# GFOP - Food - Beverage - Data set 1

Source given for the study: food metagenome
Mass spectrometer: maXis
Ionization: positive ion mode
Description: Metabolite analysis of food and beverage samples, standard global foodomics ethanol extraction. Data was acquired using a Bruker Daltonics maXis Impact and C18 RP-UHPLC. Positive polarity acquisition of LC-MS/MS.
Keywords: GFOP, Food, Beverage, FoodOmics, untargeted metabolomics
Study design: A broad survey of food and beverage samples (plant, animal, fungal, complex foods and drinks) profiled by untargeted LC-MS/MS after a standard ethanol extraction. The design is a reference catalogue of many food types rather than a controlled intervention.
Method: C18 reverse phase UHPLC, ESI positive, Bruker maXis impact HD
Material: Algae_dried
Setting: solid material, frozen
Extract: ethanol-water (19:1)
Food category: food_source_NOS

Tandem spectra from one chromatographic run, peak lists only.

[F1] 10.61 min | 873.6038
117.091 2
389.253 2
447.294 3
505.336 3
563.378 3
621.421 3
679.461 3
737.505 2
795.547 2
873.604 100

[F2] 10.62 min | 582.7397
117.091 48
380.247 58
389.252 86
409.267 80
409.769 35
438.289 69
447.294 100
467.308 46
505.336 64
563.377 38

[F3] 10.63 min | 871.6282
117.091 53
175.134 50
389.252 57
447.294 91
505.336 87
563.378 98
621.420 100
679.463 96
737.504 88
795.546 68

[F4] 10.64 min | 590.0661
117.091 1
380.247 1
389.253 2
409.268 1
438.289 1
447.294 3
467.311 1
505.337 2
563.378 2
590.066 100

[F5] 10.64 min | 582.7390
117.091 37
380.247 51
389.253 72
409.268 73
438.289 65
438.790 38
447.295 100
467.309 52
505.337 60
563.378 40

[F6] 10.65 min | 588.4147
117.092 32
380.247 38
389.252 75
409.267 49
438.292 48
447.295 100
467.311 47
496.330 33
505.336 90
563.379 77

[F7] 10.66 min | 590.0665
117.091 1
380.246 1
389.251 2
409.268 1
438.288 1
447.295 3
467.310 1
505.337 2
563.377 2
590.066 100

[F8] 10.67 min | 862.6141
117.091 82
175.133 72
389.252 81
447.294 100
505.336 99
563.378 90
621.420 92
679.461 90
737.504 78
795.546 55

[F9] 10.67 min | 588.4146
331.210 28
380.246 43
389.252 71
409.268 40
438.289 45
447.294 100
467.310 38
496.331 30
505.336 77
563.378 82

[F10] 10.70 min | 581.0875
117.091 39
351.226 45
380.247 73
389.252 97
409.269 82
438.289 78
447.294 100
467.309 60
505.336 68
563.380 44

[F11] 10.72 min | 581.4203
117.091 38
380.247 49
389.252 83
409.268 66
438.288 67
447.294 100
467.309 44
496.331 35
505.337 62
563.378 34

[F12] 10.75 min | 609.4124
389.253 3
409.267 2
438.288 2
447.295 5
496.329 2
505.338 2
525.352 1
563.380 3
590.409 2
609.414 100

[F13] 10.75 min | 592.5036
309.244 3
311.259 2
313.274 7
335.260 4
339.289 4
573.488 4
574.493 2
590.066 94
590.400 100
590.735 54

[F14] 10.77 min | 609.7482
117.090 1
380.247 2
389.253 3
409.267 2
438.290 2
447.292 3
467.311 2
505.334 2
563.377 3
609.748 100

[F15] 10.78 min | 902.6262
186.124 2
389.254 2
447.295 3
505.335 3
563.378 3
621.422 3
679.463 4
737.501 3
795.544 2
902.626 100

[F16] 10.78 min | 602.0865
351.226 51
380.248 60
389.252 91
409.266 76
438.291 90
438.792 41
447.297 100
467.311 56
505.338 68
563.378 50

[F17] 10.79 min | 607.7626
117.092 39
351.224 35
380.248 48
389.251 75
409.269 50
438.288 44
438.789 32
447.295 100
505.337 91
563.378 64

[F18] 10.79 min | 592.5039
108.086 4
261.222 8
313.275 19
314.277 4
335.258 9
447.294 4
505.335 4
590.066 93
590.400 100
590.734 53

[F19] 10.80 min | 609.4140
380.247 1
389.252 3
409.269 2
438.290 2
447.294 3
467.311 2
496.332 1
505.336 3
563.377 2
609.414 100

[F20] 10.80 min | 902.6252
117.091 2
389.254 2
447.294 3
505.337 3
563.379 3
621.420 3
679.462 3
737.505 3
795.547 2
902.625 100

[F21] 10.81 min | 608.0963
380.246 40
389.252 84
409.269 61
438.289 69
447.294 100
467.312 54
467.812 33
496.330 37
505.337 87
563.376 84

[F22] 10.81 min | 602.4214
351.226 34
380.248 64
389.252 85
409.267 78
438.290 76
447.295 100
467.311 57
496.332 41
505.337 68
563.377 42

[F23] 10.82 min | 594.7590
87.044 34
108.086 100
117.091 77
137.106 33
157.122 43
175.134 52
389.253 56
447.293 67
505.336 67
563.380 59

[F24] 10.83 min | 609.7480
380.247 1
389.252 2
409.268 1
438.289 1
447.295 3
467.310 1
496.330 1
505.336 2
563.379 2
609.748 100

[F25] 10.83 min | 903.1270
117.091 1
389.253 2
447.295 2
505.336 2
563.378 2
621.420 3
679.462 3
737.504 2
795.546 2
903.127 100

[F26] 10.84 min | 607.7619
371.241 31
380.247 41
389.252 76
409.268 49
438.288 53
447.295 100
467.310 50
496.329 41
505.336 86
563.378 77

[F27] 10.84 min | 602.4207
380.247 69
389.253 89
409.268 83
438.290 80
438.791 47
447.294 100
467.310 61
496.330 45
505.336 67
563.378 49

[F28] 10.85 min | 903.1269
117.091 1
389.252 1
447.294 2
505.336 2
563.378 2
621.420 3
679.462 3
737.504 2
795.546 2
903.127 100

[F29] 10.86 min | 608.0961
117.091 29
380.247 31
389.253 71
409.268 53
438.288 57
447.294 100
467.310 46
496.329 35
505.335 82
563.378 76

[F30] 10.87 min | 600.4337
117.091 46
380.247 66
389.253 98
409.268 84
438.289 95
438.790 46
447.294 100
467.309 72
496.330 48
505.336 67

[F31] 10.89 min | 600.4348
117.091 40
380.248 60
389.253 77
409.268 73
438.288 75
447.294 100
467.310 58
496.332 38
505.336 62
563.377 37

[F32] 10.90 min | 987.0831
902.626 100
903.128 98
903.629 56
904.131 25
904.632 8
905.133 2

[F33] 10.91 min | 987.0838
902.626 99
903.128 100
903.629 59
904.130 25
904.632 8
905.135 2

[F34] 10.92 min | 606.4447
117.091 33
380.248 44
389.253 87
409.269 58
438.290 60
447.294 100
467.311 49
496.331 41
505.336 77
563.379 77

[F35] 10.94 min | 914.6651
175.133 53
447.295 62
505.336 51
563.377 71
621.421 62
679.462 74
737.503 67
911.114 95
911.618 100
914.664 88

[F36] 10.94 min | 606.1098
380.247 53
389.252 81
409.268 59
438.289 61
438.791 38
447.293 100
467.310 51
467.811 37
505.336 76
563.378 66

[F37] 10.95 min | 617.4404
117.093 16
389.252 17
393.973 24
447.297 21
455.988 23
475.994 34
477.991 40
505.336 26
540.006 100
558.018 36

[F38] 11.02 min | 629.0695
380.231 1
389.236 2
409.250 2
438.270 2
447.275 3
467.289 2
505.316 3
563.355 2
621.394 3
629.069 100

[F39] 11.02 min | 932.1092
447.276 2
505.316 2
563.354 3
621.394 3
679.434 3
680.439 1
737.473 3
795.513 3
853.550 2
932.109 100

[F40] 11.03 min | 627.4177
380.232 52
389.236 92
409.251 69
438.272 78
447.277 100
467.291 65
496.311 44
505.315 85
563.355 90
621.394 100

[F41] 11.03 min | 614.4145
87.040 30
108.082 100
117.086 73
137.101 40
157.116 37
175.126 59
389.234 51
447.276 50
505.317 59
563.355 47

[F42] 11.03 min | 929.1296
117.086 56
175.126 49
447.277 70
505.315 78
563.355 74
621.393 100
679.435 94
737.473 96
795.513 77
853.553 62

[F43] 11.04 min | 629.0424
380.215 1
389.219 2
409.233 1
438.252 2
447.257 2
467.270 2
505.293 2
563.331 2
621.367 2
629.042 100

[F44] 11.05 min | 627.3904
380.215 51
389.220 79
409.234 66
438.252 60
447.256 100
467.271 61
496.289 40
505.293 81
563.330 81
621.368 89

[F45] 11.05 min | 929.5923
117.081 53
175.118 50
447.258 64
505.293 79
563.330 79
621.367 93
679.404 100
737.442 90
795.479 77
853.515 57

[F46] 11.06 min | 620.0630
380.214 70
389.219 76
409.234 100
409.735 47
438.252 97
438.753 44
447.256 99
467.270 83
496.288 61
505.293 61

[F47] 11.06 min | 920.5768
117.081 78
175.119 63
447.256 80
505.294 75
563.330 70
621.368 75
679.404 77
737.441 78
795.478 62
917.049 100

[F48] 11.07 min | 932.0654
389.218 1
447.254 2
505.292 2
563.328 2
621.365 2
679.402 2
737.439 2
795.477 2
853.515 1
932.066 100

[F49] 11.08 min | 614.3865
108.076 100
117.080 80
137.095 48
157.109 51
166.113 43
175.118 59
389.217 53
447.255 76
505.291 76
563.328 64

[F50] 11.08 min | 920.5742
117.081 92
175.118 83
447.255 94
505.291 85
563.328 92
621.365 97
679.404 100
737.438 91
795.476 80
917.045 89

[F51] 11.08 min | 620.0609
351.194 41
380.213 80
389.218 76
409.231 92
438.250 100
438.752 43
447.255 91
467.269 80
496.287 53
505.292 58

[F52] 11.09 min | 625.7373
380.214 42
389.217 77
409.232 68
438.250 72
447.255 100
467.269 56
496.287 46
505.292 83
563.328 76
621.365 86

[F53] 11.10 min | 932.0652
117.081 1
447.255 1
505.291 2
563.328 2
621.365 2
679.402 2
737.439 2
795.474 2
853.512 1
932.066 100

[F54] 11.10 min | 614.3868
108.076 100
115.065 45
117.081 78
137.095 52
157.108 61
175.117 57
389.218 69
447.254 72
505.292 67
563.327 59

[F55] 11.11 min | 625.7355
380.213 53
389.218 71
409.231 60
438.249 65
447.255 100
467.269 59
496.286 40
505.291 77
563.328 71
621.365 89

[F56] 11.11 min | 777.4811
311.229 1
339.261 1
340.263 1
495.251 9
496.254 2
497.264 2
521.260 1
523.277 5
524.283 1
777.482 100

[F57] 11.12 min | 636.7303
117.079 46
249.042 45
389.216 83
447.255 77
505.291 92
563.321 83
621.365 94
634.030 78
634.367 86
634.701 100

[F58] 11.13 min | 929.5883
117.081 60
175.118 48
447.255 66
505.292 71
563.328 76
621.365 96
679.403 100
737.439 99
795.477 81
853.513 59

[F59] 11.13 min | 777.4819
311.232 1
312.233 1
339.261 1
495.250 11
496.256 3
497.263 1
498.271 1
523.280 4
524.283 1
777.483 100

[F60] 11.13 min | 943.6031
117.080 49
175.118 52
505.293 48
621.366 57
679.401 62
737.439 56
777.481 61
940.052 100
940.553 69
943.604 88
